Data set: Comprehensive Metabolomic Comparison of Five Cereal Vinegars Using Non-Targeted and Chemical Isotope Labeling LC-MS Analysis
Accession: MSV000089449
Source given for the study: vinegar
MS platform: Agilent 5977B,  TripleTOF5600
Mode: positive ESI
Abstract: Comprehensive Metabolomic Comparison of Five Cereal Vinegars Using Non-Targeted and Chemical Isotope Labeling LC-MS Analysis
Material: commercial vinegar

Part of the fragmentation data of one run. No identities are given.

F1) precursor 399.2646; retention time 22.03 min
(71.0873 : 1)  (161.1057 : 2)  (175.0089 : 2)  (175.1237 : 1)  (187.1228 : 11)  (200.1350 : 2)  (201.1338 : 5)  (339.2502 : 3)  (363.2368 : 2)  (363.3068 : 2)  (369.2487 : 11)  (381.2470 : 5)  (384.2502 : 3)  (399.2620 : 100)

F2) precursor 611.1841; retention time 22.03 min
(73.0462 : 8)  (147.0716 : 11)  (149.0441 : 8)  (266.9943 : 55)  (267.0101 : 11)  (268.0055 : 25)  (281.0480 : 49)  (282.0490 : 18)  (282.0649 : 8)  (355.0657 : 89)  (356.0670 : 100)  (400.9679 : 26)  (416.0464 : 13)  (490.0195 : 14)

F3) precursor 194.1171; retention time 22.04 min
(50.0203 : 2)  (51.0249 : 5)  (53.0399 : 10)  (58.0679 : 14)  (65.0426 : 5)  (72.9371 : 4)  (77.0396 : 33)  (79.0561 : 9)  (107.0497 : 84)  (134.8886 : 12)  (135.0428 : 100)  (136.0993 : 7)  (137.1042 : 8)

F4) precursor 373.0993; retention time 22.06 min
(73.0504 : 42)  (180.9651 : 21)  (209.0336 : 12)  (224.9282 : 19)  (250.9702 : 8)  (250.9933 : 48)  (252.9733 : 45)  (267.0042 : 72)  (268.0095 : 10)  (268.9904 : 100)  (283.0367 : 11)  (283.0540 : 7)  (355.1796 : 12)  (357.0710 : 72)

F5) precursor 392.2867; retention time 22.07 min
(57.0697 : 6)  (71.0863 : 3)  (121.0274 : 4)  (145.0263 : 4)  (149.0235 : 100)  (150.0271 : 53)  (167.0349 : 6)  (374.2257 : 12)

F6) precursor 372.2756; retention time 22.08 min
(73.0494 : 30)  (74.0464 : 28)  (148.0699 : 16)  (179.9653 : 26)  (248.9969 : 17)  (249.9888 : 29)  (250.9721 : 53)  (251.9619 : 24)  (251.9726 : 48)  (266.9994 : 95)  (267.9876 : 46)  (268.0008 : 100)  (281.0421 : 18)  (356.0717 : 85)

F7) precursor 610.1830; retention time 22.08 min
(73.0485 : 10)  (147.0585 : 5)  (207.0313 : 7)  (221.0879 : 23)  (265.0211 : 4)  (267.0004 : 34)  (281.0493 : 24)  (326.9728 : 7)  (355.0682 : 100)  (384.9359 : 4)  (384.9664 : 4)  (400.9951 : 20)  (415.0250 : 11)  (610.1815 : 56)

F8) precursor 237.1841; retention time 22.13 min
(55.9431 : 12)  (77.0400 : 18)  (79.0516 : 4)  (98.9693 : 6)  (130.9999 : 9)  (132.9032 : 100)  (133.9145 : 14)  (135.0774 : 24)  (150.9110 : 25)  (163.0330 : 21)  (165.8974 : 13)

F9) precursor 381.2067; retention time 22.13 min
(73.0822 : 7)  (164.0776 : 9)  (185.1320 : 22)  (238.1680 : 7)  (273.1879 : 8)  (275.1930 : 8)  (292.2180 : 18)  (317.1873 : 8)  (327.1568 : 8)  (327.1803 : 24)  (345.1881 : 38)  (346.2618 : 45)  (346.2780 : 10)  (363.2921 : 100)

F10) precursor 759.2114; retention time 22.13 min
(73.0475 : 7)  (148.0743 : 10)  (281.0461 : 14)  (282.0431 : 47)  (341.0281 : 7)  (355.0718 : 53)  (379.3008 : 8)  (429.0988 : 33)  (759.2173 : 100)

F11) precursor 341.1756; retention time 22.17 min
(57.0718 : 14)  (70.0672 : 54)  (85.0673 : 18)  (86.0998 : 40)  (91.0560 : 41)  (116.0724 : 100)  (141.0656 : 17)  (151.0624 : 18)  (152.0588 : 32)  (154.0842 : 24)  (165.0754 : 40)  (181.0636 : 39)  (228.0976 : 22)  (247.0454 : 15)

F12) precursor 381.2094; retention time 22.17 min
(133.0975 : 53)  (141.0749 : 36)  (143.0893 : 59)  (169.0929 : 24)  (170.1102 : 32)  (185.1409 : 75)  (205.1078 : 35)  (235.1204 : 28)  (273.1446 : 41)  (285.1295 : 52)  (327.1731 : 100)  (345.1944 : 46)  (363.1936 : 23)  (363.2900 : 35)
